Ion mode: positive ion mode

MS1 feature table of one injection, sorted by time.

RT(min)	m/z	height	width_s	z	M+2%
2.80	403.216	4.3e3	1	-	-
2.80	375.223	4.2e3	3	-	-
2.80	501.283	1.6e4	2	2	-
2.80	476.560	1.1e4	2	3	-
2.80	325.184	5.8e3	3	-	-
2.80	713.831	5.7e3	2	2	-
2.80	614.348	4.9e3	2	-	-
2.81	472.775	2.4e4	2	2	-
2.81	447.597	1.7e4	3	3	-
2.81	609.296	1.7e4	2	1	-
2.81	670.894	1.4e4	2	2	-
2.81	575.317	1.0e4	2	2	-
2.81	518.293	8.3e3	4	-	-
2.81	250.608	7.7e3	2	2	-
2.81	491.745	6.2e3	3	2	-
2.81	305.149	6.2e3	3	-	-
2.81	689.858	3.8e3	3	-	-
2.81	507.815	1.1e4	2	2	-
2.81	338.884	9.0e3	2	3	-
2.81	531.269	7.4e3	3	-	-
2.81	239.969	7.2e3	2	-	-
2.81	530.756	5.6e3	3	1	-
2.81	681.999	4.8e3	2	-	-
2.81	692.334	4.8e3	3	2	-
2.81	165.046	4.5e3	29	-	-
2.81	593.289	3.7e3	4	-	-
2.82	711.308	8.8e3	3	2	-
2.82	518.302	8.1e3	5	2	-
2.82	433.980	6.6e3	2	2	-
2.82	529.295	6.5e3	2	2	-
2.82	578.303	1.3e4	3	3	-
2.82	513.303	6.2e3	3	2	-
2.82	434.229	5.3e3	2	-	-
2.82	695.036	3.6e3	2	3	-
2.83	540.756	4.9e3	2	2	-
2.83	482.260	4.0e3	3	-	-
2.83	481.933	4.0e3	3	-	-
2.83	478.276	3.7e3	4	-	-
2.83	446.727	9.1e3	2	2	-
2.83	481.260	8.2e3	2	3	-
